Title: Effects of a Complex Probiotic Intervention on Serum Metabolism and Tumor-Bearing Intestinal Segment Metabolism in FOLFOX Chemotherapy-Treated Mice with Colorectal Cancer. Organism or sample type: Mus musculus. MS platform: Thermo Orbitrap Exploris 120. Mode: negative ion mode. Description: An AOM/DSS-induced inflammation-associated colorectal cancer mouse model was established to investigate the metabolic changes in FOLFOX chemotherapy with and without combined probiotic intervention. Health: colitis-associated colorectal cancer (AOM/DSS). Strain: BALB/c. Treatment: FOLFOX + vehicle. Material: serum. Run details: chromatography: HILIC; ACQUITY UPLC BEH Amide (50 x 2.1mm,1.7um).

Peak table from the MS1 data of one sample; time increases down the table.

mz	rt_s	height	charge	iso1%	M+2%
821.000	92	1.6e5	-	-	-
1065.017	92	1.3e5	-	-	-
1066.760	92	1.3e5	-	-	-
496.276	92	1.3e5	-	-	-
93.733	92	1.1e5	-	-	-
946.505	93	7.9e5	-	-	-
93.511	93	4.8e5	-	-	-
1017.342	93	4.4e5	-	-	-
1035.011	93	2.9e5	-	-	-
813.567	93	2.8e5	1	55	-
1011.261	93	2.8e5	-	-	-
1036.340	93	2.7e5	-	-	-
835.008	93	2.6e5	-	-	-
1079.013	93	2.4e5	2	99	-
93.623	93	2.3e5	-	-	-
1055.340	93	2.2e5	-	-	-
1159.017	93	2.1e5	2	90	-
1103.517	93	2.0e5	2	120	-
93.287	93	1.7e5	-	-	-
312.225	93	1.6e5	-	-	-
903.259	93	1.5e5	-	-	-
1054.341	93	1.4e5	3	201	-
785.000	93	5.1e5	-	-	-
982.007	93	4.3e5	-	-	-
897.594	93	2.9e5	-	-	-
1031.682	93	2.7e5	-	-	-
494.279	93	2.5e5	-	-	-
1184.519	93	2.4e5	-	-	-
904.757	93	2.2e5	-	-	-
1064.265	93	2.0e5	-	-	-
1080.511	93	1.9e5	-	-	-
800.005	93	1.9e5	-	-	-
1170.270	93	1.9e5	2	87	-
928.762	93	1.7e5	2	106	-
865.641	93	1.7e5	-	-	-
1131.517	93	1.6e5	-	-	-
1156.522	93	1.6e5	-	-	-
94.183	94	4.1e5	-	-	-
1014.014	94	4.0e5	-	-	-
1034.344	94	3.4e5	-	-	-
131.071	94	3.0e5	-	-	-
983.339	94	3.0e5	-	-	-
916.510	94	2.8e5	2	86	-
1157.521	94	2.4e5	2	83	-
900.558	94	1.9e5	-	-	-
307.050	94	1.9e5	-	-	-
837.257	94	1.7e5	-	-	-
941.012	94	1.7e5	-	-	-
976.682	94	1.5e5	-	-	-
164.057	94	1.4e5	-	-	-
470.279	95	3.5e5	-	-	-
731.998	95	2.7e5	-	-	-
797.650	95	2.5e5	-	-	-
472.276	95	2.4e5	-	-	-
919.504	95	2.2e5	-	-	-
838.751	95	1.8e5	-	-	-
890.507	95	1.7e5	-	-	-
1106.514	95	1.7e5	-	-	-
1145.766	95	1.4e5	-	-	-
1018.342	95	1.1e5	-	-	-
922.575	95	1.0e5	-	-	-
137.986	95	1.0e5	-	-	-
874.666	95	4.8e5	1	54	29
305.053	95	4.6e5	-	-	-
905.598	95	2.9e5	1	63	78
977.346	95	2.5e5	-	-	-
94.294	95	2.3e5	-	-	-
1051.513	95	2.0e5	-	-	-
434.303	95	2.0e5	-	-	-
1169.775	95	1.5e5	-	-	-
766.002	95	1.5e5	-	-	-
947.340	95	1.4e5	-	-	-
1186.519	95	1.4e5	2	92	-
873.651	95	1.1e5	-	-	-
835.630	96	4.8e5	-	-	-
838.503	96	4.3e5	-	-	-
93.959	96	3.0e5	-	-	-
835.507	96	2.9e5	-	-	-
1172.268	96	2.3e5	2	108	-
903.589	96	1.9e5	-	-	-
942.759	96	1.6e5	-	-	-
94.070	96	1.5e5	-	-	-
137.024	96	1.3e5	-	-	-
923.572	96	1.2e5	-	-	-
94.405	96	8.8e4	-	-	-
1051.346	97	5.9e5	-	-	-
978.679	97	4.0e5	-	-	-
918.505	97	3.0e5	-	-	-
1009.763	97	2.1e5	-	-	-
921.571	97	2.0e5	-	-	-
551.992	97	2.0e5	-	-	-
837.751	97	1.8e5	-	-	-
869.674	97	1.3e5	-	-	-
852.652	97	1.3e5	-	-	-
642.426	97	1.1e5	-	-	-
82.172	97	8.0e5	-	-	-
815.581	97	7.3e5	-	-	-
834.631	97	4.5e5	-	-	-
942.510	97	4.4e5	-	-	-
813.483	97	2.5e5	1	46	83
